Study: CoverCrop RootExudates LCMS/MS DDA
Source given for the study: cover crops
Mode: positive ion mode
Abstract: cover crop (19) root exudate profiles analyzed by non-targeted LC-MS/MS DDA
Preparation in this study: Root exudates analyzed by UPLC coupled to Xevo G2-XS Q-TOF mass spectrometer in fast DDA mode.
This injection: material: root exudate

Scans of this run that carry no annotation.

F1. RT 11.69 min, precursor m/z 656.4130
656.4202:100 81.0340:16 620.8936:6 102.0671:6 117.0978:6 599.3815:6 639.5242:6 412.3542:5 558.8415:5 115.0806:5

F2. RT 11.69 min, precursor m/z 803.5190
803.5190:100 564.0040:8 391.2039:7 771.3135:7 473.1567:7 87.0439:6 371.2381:6 445.2638:6 490.8947:6 753.3672:6

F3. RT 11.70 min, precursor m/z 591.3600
549.4051:100 527.2536:52 395.0805:48 451.3261:48 178.1226:45 227.1449:43 98.9237:41 303.1486:41 437.1955:40 575.0612:38

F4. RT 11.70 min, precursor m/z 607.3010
117.9558:100 584.3631:90 140.0794:80 348.1551:78 400.3334:66 590.4121:66 596.1078:63 212.1596:61 571.3318:59 165.1211:56

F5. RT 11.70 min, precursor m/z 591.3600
591.3677:100 175.0419:14 437.2296:14 551.0781:12 321.2072:12 573.3658:11 433.2723:10 389.3380:10 459.4221:8 456.1666:8

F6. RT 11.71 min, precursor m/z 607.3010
551.5541:100 417.2565:90 468.7693:90 502.4666:88 401.4204:79 508.9900:79 592.6849:58 275.0987:54 572.4286:52 598.8671:52

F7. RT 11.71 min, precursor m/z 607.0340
590.4233:100 428.9225:70 229.1467:62 576.3790:62 167.1252:60 243.8506:51 245.1743:51 580.5776:51 508.2484:49 97.9911:47

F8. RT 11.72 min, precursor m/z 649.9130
233.1847:100 620.9371:88 588.4276:68 433.2600:66 174.1249:62 202.1263:56 633.3126:53 571.3083:49 233.1716:47 507.2645:41

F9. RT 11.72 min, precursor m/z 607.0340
568.6736:100 293.1854:21 374.0641:19 528.3267:18 584.8663:18 117.0889:16 213.1521:16 463.2947:16 602.3054:16 115.1188:16

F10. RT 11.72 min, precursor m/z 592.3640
328.1823:100 161.0233:97 285.1933:97 382.2910:78 281.0580:75 553.2944:72 451.2564:69 519.2889:64 573.0175:64 547.3310:61

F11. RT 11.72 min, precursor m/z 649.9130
483.8246:100 424.2284:76 168.0812:51 615.8315:46 388.9781:34 302.2830:30 507.6029:30 233.1129:28 449.2343:28 621.7137:28

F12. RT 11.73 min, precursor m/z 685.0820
341.0353:100 301.0717:93 644.3945:89 312.1793:82 281.0973:70 634.5691:70 676.8953:70 329.2802:61 391.1846:55 521.9129:55

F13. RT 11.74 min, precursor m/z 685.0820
505.4281:100 475.3093:83 651.3311:53 622.3766:49 543.2722:46 645.4088:40 425.0422:39 451.0232:39 221.1356:36 255.1704:35

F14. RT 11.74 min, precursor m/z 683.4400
660.4348:100 177.1213:75 644.4023:75 339.1924:54 360.7586:52 220.0700:49 443.9045:44 335.2193:37 405.3428:37 602.2106:37

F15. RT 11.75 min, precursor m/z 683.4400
406.3323:100 382.2569:61 644.4449:41 405.3013:33 399.2819:29 537.3207:29 644.8951:29 203.0681:28 398.3991:28 405.2891:28

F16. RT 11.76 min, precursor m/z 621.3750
527.7302:100 176.1258:91 400.7964:51 280.9608:47 417.8031:39 580.2678:36 376.1638:34 381.6807:34 443.2240:30 295.1453:28

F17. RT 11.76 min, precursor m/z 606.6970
584.3758:100 287.1227:94 581.2834:81 196.1254:69 241.1900:50 437.2362:50 477.1614:50 114.0995:48 588.3892:48 401.7147:46

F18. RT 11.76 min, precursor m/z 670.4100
670.4006:100 670.4188:71 622.3917:25 622.9092:17 620.2227:16 657.6179:13 625.4498:12 612.5724:10 603.4337:8 197.0804:8

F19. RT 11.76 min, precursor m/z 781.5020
607.8111:100 721.5704:97 433.9373:83 493.9012:77 502.2471:77 609.1730:71 281.0518:60 581.0601:60 635.0947:54 649.9840:54

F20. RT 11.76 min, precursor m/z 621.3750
621.3756:100 329.8606:96 417.9290:76 323.3356:72 59.0617:67 352.2480:57 596.9431:56 314.9323:50 487.3553:50 435.2648:46

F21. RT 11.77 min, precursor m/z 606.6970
327.2434:100 455.2769:73 560.3666:58 580.6558:54 117.0590:50 588.6339:48 471.2644:46 296.9396:44 321.0885:44 269.9648:42

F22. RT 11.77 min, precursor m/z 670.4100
670.4082:100 575.0158:14 85.1027:13 428.7711:13 318.2199:12 471.9532:12 366.8300:11 515.2562:10 428.2123:9 622.4003:9

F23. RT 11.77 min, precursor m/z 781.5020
781.5053:100 210.8742:5 503.3665:5 571.1155:5 438.3615:5 531.4505:4 717.3935:4 651.4197:4 117.0951:4 254.8303:4

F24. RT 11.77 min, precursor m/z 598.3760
409.3487:100 438.8080:87 249.1293:85 292.2531:70 243.9605:60 580.3594:53 320.2285:52 550.3549:51 117.0845:49 134.0823:49

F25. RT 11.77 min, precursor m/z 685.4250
595.4040:100 676.4213:84 89.0678:50 444.7501:47 188.1022:45 261.1414:40 438.1748:40 614.3958:37 454.8979:35 676.9277:35

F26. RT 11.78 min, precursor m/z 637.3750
402.2534:100 222.8891:72 166.0961:63 216.9286:63 175.1236:59 486.4070:52 622.4233:50 575.8577:48 324.9176:46 362.1570:46

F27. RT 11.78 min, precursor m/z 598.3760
132.0782:100 117.0931:85 350.9029:77 137.0778:65 207.1072:63 437.2260:56 103.0739:54 509.2931:46 130.0710:44 359.2143:40

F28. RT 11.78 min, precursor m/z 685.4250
685.4294:100 371.1964:15 536.9576:14 271.0504:14 402.1817:10 649.4128:10 188.1046:9 659.2338:9 426.2362:8 192.1510:8

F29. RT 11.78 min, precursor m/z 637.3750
637.3737:100 329.2133:48 369.2358:21 235.0609:20 355.2540:18 409.0994:17 387.2415:15 435.9232:14 173.1182:14 183.1780:13

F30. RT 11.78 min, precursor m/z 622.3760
622.3705:100 601.8668:31 244.1424:22 600.7943:18 388.2107:14 173.0152:12 335.0208:12 424.1328:12 561.2762:12 352.9367:11

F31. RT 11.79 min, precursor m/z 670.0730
283.2629:100 282.3305:63 258.8306:28 425.7970:28 357.0835:27 424.3611:22 553.9813:22 313.1368:21 262.1161:19 526.2553:17

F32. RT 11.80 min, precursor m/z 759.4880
759.4946:100 184.0752:8 354.9823:7 548.3928:6 561.3544:5 512.6501:5 283.2572:4 726.8463:4 343.1044:3 581.3870:3

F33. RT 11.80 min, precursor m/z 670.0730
283.2628:100 670.0799:74 283.2798:48 612.3611:31 89.0583:15 117.0920:14 257.2520:14 352.8062:11 587.4349:11 637.3817:11

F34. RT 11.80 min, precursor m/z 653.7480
456.2860:100 375.2579:88 630.9018:73 208.9048:67 332.9525:57 145.1226:49 204.0944:49 255.0713:49 635.4727:49 294.0963:47

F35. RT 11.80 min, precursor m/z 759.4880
759.4944:100 717.0739:15 711.4598:14 710.4384:10 556.3618:10 544.9537:9 208.0288:9 678.9602:7 159.1427:6 680.4086:6

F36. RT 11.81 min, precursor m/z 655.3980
655.4033:100 472.3389:8 495.3715:7 301.0876:7 584.3587:6 589.3038:6 636.6179:6 466.2029:6 216.1340:5 352.1866:5

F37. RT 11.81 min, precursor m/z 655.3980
655.4049:100 263.1134:11 281.0589:11 599.2385:9 227.1000:9 333.2811:8 177.1165:7 637.9162:6 237.8951:6 331.1940:6

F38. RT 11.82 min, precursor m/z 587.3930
554.3745:100 131.0701:99 554.9007:68 554.8758:59 307.3304:41 554.3969:39 433.7411:28 435.2856:24 438.0823:23 554.9171:22

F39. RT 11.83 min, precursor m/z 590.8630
402.2285:100 554.3773:84 287.1471:66 462.8355:46 304.0971:45 162.1011:43 574.2750:42 506.3608:39 175.0714:37 359.1950:37

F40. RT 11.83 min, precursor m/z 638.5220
223.1500:100 553.3691:40 243.8219:37 259.1598:30 387.2334:30 389.2329:30 575.4598:30 620.3931:30 227.1413:29 289.1355:29

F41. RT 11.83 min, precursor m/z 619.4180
349.3296:100 603.3739:71 348.8673:68 333.8667:66 338.7085:66 590.8915:66 289.1743:59 477.9914:59 131.1051:54 168.1289:54

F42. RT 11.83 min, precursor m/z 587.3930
554.3707:100 554.8615:44 554.8792:36 413.2085:32 283.9940:24 383.1442:21 74.1012:21 462.5407:18 255.1545:16 424.7496:16

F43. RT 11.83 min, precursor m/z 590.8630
88.0774:100 263.0702:97 429.8431:94 332.9589:87 556.0690:87 388.7219:84 466.2907:84 335.2232:81 434.2668:81 271.1395:77

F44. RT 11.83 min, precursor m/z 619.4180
619.4229:100 504.8706:15 390.2661:14 578.3669:13 573.4136:11 123.0182:10 200.1459:10 519.2423:9 578.2877:9 608.9933:9

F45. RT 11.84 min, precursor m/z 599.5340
560.3543:100 89.0545:80 315.0138:65 133.0941:61 495.7970:59 133.0821:53 355.1852:53 382.1040:53 517.4781:49 243.0844:47

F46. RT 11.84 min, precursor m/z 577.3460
131.0358:100 560.4680:77 251.0820:67 558.3517:62 321.1316:61 188.1040:51 479.1741:51 541.4147:49 294.1330:48 558.0132:46

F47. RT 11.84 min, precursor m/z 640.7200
197.0287:100 312.0484:64 305.1727:59 527.0974:54 521.1506:49 415.2891:41 166.0932:39 223.1581:39 449.9988:39 618.0024:39

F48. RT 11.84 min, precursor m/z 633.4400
196.8420:100 201.1068:81 600.3710:58 161.1149:56 574.9207:54 589.2971:53 145.1227:47 87.0500:44 289.1504:44 528.4796:44

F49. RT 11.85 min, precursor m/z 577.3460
577.3528:100 540.0836:26 365.3205:20 349.9039:19 317.2549:12 559.9702:12 211.9336:12 366.3812:12 256.1485:11 291.0706:11

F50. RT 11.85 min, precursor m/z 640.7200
539.3110:100 89.0549:87 283.2652:63 619.4156:63 308.9314:58 388.1598:54 595.0822:54 446.2285:52 355.7444:50 254.1057:48

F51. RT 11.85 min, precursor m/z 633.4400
488.9713:100 516.2906:49 193.0514:45 140.0639:44 270.0916:43 591.9886:33 469.4894:32 534.2726:29 553.3790:26 589.0902:26

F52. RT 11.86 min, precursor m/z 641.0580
507.2003:100 459.4319:72 283.2706:63 632.4396:53 603.0847:47 494.9387:45 433.1578:43 583.2325:43 438.0889:38 358.3153:37

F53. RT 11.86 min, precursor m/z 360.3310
278.2569:100 149.0364:78 320.3003:76 203.0802:72 163.0519:69 276.1020:69 201.0516:65 147.0025:52 351.2253:50 262.2643:46

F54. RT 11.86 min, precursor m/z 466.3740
426.3081:100 133.0806:74 326.8000:69 466.3779:66 385.1651:62 384.2561:58 97.1037:51 391.2018:43 246.1227:40 421.4379:38

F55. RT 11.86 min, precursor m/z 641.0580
641.0526:100 507.9633:44 371.0424:20 283.2664:18 351.9086:15 376.7566:14 556.3031:13 598.2912:13 608.3295:13 541.9483:11

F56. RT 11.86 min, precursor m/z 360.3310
149.0417:100 253.1063:80 275.0844:73 107.0957:71 161.0405:69 320.2375:64 116.0540:58 319.0689:58 131.0479:56 332.1452:56

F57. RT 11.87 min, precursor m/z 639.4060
637.1416:100 283.2690:85 336.1749:80 418.7744:77 283.2574:56 610.3896:54 311.2887:49 562.3831:43 361.3124:41 145.1229:41

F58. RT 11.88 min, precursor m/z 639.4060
283.2613:100 635.4151:52 618.0010:41 254.0965:34 618.9946:34 598.4249:32 379.2409:30 493.2474:30 639.4008:30 111.1194:29

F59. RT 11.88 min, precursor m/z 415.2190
228.8314:100 291.1967:83 298.9265:72 291.1849:62 219.1458:62 287.2345:58 95.0816:55 375.0345:50 375.2068:47 375.2590:43

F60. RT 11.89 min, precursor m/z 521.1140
281.0537:100 283.0486:75 223.0625:47 207.0407:46 284.0508:17 282.0641:16 282.0485:16 207.0287:14 328.9593:14 147.0667:13

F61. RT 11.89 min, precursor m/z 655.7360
655.7427:100 547.2584:39 339.9786:24 344.2162:16 268.8798:15 274.1735:13 636.7417:13 639.4932:13 140.0708:12 321.2855:12

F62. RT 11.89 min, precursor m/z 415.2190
375.2696:100 375.2824:46 375.3059:43 374.2766:41 374.2982:37 240.1936:31 228.0850:28 406.2248:28 375.2465:25 229.0798:21

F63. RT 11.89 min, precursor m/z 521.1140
281.0522:100 223.0609:34 283.0468:23 207.0303:21 147.0709:18 282.0487:15 147.0631:15 283.0589:13 222.1021:8 282.0615:8

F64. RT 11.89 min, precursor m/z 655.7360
655.7449:100 368.0621:22 369.1152:17 115.1168:17 133.0807:16 233.1719:15 301.0839:14 490.3592:14 551.0306:14 615.2750:14

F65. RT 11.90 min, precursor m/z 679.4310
679.4305:100 175.1374:27 608.1765:27 295.0571:23 643.4622:20 558.2239:19 562.3445:17 250.9052:17 523.4044:17 593.1783:17

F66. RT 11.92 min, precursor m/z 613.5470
597.4668:100 533.4801:68 265.1667:60 89.0602:49 531.4931:47 576.1278:41 333.1681:40 544.4633:38 445.3226:37 355.2162:36

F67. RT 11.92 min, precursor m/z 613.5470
613.5540:100 372.1954:8 515.3456:5 402.3266:4 419.1541:4 364.2168:4 529.1171:4 608.3618:4 592.0395:4 177.1169:4

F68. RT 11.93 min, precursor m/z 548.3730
513.4941:100 117.0942:92 250.1499:84 311.2244:67 250.1358:65 322.2912:50 501.4127:50 274.1773:45 376.2958:42 363.0828:40

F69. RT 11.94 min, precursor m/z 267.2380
98.9852:100 115.0786:12 95.0840:10 235.1165:8 83.0939:7 81.0710:7 155.0935:6 105.0706:6 99.0547:6 163.1613:5

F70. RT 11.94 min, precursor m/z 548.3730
139.0005:100 205.0526:96 450.1740:91 445.3547:80 501.4582:77 506.3833:61 291.2177:57 327.0797:55 419.2422:50 507.2906:50

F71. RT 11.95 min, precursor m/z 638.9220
605.4006:100 255.2358:86 603.3898:82 613.7052:78 117.0986:74 311.2860:74 389.2534:68 117.0573:66 283.2612:66 386.7910:58

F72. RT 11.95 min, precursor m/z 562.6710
540.3247:100 135.1195:46 281.3070:37 516.4684:34 461.1099:32 318.1721:27 236.0612:26 511.3086:25 211.1681:24 211.1066:23

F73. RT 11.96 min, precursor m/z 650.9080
289.1735:100 189.1209:98 568.9652:83 210.1393:73 598.4610:70 231.1064:68 621.4182:65 217.0650:62 420.8957:62 604.4330:60

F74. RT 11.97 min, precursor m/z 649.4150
563.3526:100 589.9802:51 641.0015:46 621.0717:45 321.2222:40 517.8760:40 593.0715:40 377.8860:37 453.4398:37 608.9156:37

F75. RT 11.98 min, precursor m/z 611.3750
611.3785:100 593.3694:13 520.4994:13 145.1257:11 570.3322:9 373.2303:7 486.8724:7 311.9232:7 583.8689:7 343.2272:6

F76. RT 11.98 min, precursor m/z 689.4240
689.4319:100 549.4940:12 353.2121:11 353.3885:11 452.3864:10 140.0762:9 666.8998:9 376.2058:6 570.5056:6 226.9604:6

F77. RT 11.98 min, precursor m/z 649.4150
96.9231:100 415.1578:92 271.0041:90 613.1076:90 504.9471:87 622.4295:87 467.3593:79 249.0796:69 112.1169:64 627.0502:62

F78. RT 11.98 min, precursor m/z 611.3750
611.3817:100 519.1493:11 501.2288:7 483.8148:6 355.2149:6 451.2764:6 409.6559:6 533.0391:5 99.0763:5 236.1398:5

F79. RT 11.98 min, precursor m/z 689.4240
689.4325:100 142.0324:12 675.0615:11 259.1677:10 595.3854:10 159.1410:7 621.4020:7 461.9525:7 175.1355:5 205.0470:5

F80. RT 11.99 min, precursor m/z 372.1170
316.0825:100 260.0186:43 149.0972:32 221.1003:24 260.0317:17 336.3262:15 317.0919:13 248.1476:11 110.0226:11 167.9938:11

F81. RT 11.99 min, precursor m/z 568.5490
283.2613:100 311.3001:68 547.3573:41 387.1511:39 102.8562:35 283.2441:32 255.2280:31 283.2782:28 340.3502:25 403.6755:25

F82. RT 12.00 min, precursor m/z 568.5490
284.2916:100 311.2940:59 312.3237:44 336.2529:28 431.2721:25 345.2529:22 186.1063:21 445.8140:21 486.9788:14 550.3665:14

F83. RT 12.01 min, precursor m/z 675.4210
675.4213:100 573.6157:87 634.2803:49 500.3031:44 112.1127:39 332.0283:39 260.8316:37 576.3813:36 579.3652:29 399.0567:25

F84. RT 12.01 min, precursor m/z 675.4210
477.8723:100 231.1302:94 591.1858:91 117.0945:80 592.9846:80 81.0410:77 222.8367:77 359.0032:69 144.9905:66 649.3170:66

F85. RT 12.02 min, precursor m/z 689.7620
689.7594:100 546.2289:57 64.9810:50 507.2589:50 662.3978:49 649.4136:45 504.3209:43 575.8896:32 681.5450:30 194.1233:29

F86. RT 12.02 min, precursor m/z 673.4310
673.4224:100 372.2437:85 306.8195:83 89.0619:78 504.2501:78 293.8715:76 423.2007:76 515.2051:71 128.0648:68 452.2224:68

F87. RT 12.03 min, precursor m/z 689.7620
645.1176:100 256.1415:86 378.8938:84 548.2158:76 672.6197:73 536.5314:70 580.9090:70 662.4395:70 345.1730:59 115.1071:57

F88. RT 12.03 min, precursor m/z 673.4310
113.0642:100 115.0809:97 652.4441:90 465.4739:87 448.2013:80 506.5846:77 633.3264:74 289.1756:72 420.8624:69 650.4597:69

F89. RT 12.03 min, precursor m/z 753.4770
156.9476:100 712.4255:92 395.0587:87 538.6736:85 558.2543:72 481.9424:69 638.9929:64 672.2858:59 675.5615:59 632.4087:56

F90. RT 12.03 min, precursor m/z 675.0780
557.0411:100 429.2568:96 313.1908:82 388.2383:73 421.9298:73 550.6931:73 671.0798:73 243.1619:69 641.0883:65 283.0584:61

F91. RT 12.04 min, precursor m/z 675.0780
156.0972:100 159.1444:98 318.0378:98 263.1380:95 109.0993:80 618.8554:80 305.1297:75 194.1210:70 256.2816:70 654.3874:62

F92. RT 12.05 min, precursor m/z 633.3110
370.1459:100 353.1962:97 421.2578:88 331.2548:79 425.7764:74 606.3417:74 245.1472:68 133.0921:62 289.2769:62 611.3776:62

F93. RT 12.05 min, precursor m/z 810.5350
810.5251:100 465.2825:14 652.1969:8 132.9888:7 764.4612:7 797.2822:7 457.3279:7 581.1863:7 769.9698:7 271.0187:6

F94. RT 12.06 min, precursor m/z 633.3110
565.3596:100 546.7852:66 349.2495:60 432.3139:60 133.0918:58 454.7784:58 158.0957:51 617.8719:42 490.2374:40 371.2571:37

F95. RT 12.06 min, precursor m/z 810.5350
810.5342:100 646.9268:9 369.3806:9 323.0058:8 479.3466:7 761.4504:7 583.8849:6 793.4785:4 140.0756:4 611.2626:4

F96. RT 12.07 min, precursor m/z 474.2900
362.1906:100 327.1981:13 363.1898:9 418.2515:8 306.1142:6 138.9777:5 199.1482:4 447.2609:4 383.1709:4 446.2451:4

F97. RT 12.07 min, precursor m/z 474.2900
362.1886:100 418.2494:32 306.1274:23 306.1421:20 363.2074:13 363.1927:11 340.2920:10 474.2965:9 250.0704:9 107.0496:6

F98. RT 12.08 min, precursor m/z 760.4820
760.4889:100 279.6906:4 615.6690:4 227.1530:3 335.2254:2 751.5082:2 583.3826:2 596.6984:2 689.9940:2 234.1806:2

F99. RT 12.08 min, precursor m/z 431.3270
414.3146:100 138.9801:81 270.1270:81 277.8465:72 391.3052:58 403.3569:54 215.1324:44 303.9000:44 391.2589:42 222.0888:40

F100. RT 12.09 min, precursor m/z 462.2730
421.2700:100 350.2064:74 422.2715:60 381.3101:48 331.1360:46 362.9714:42 136.0908:40 362.2817:40 217.0879:38 250.1144:38
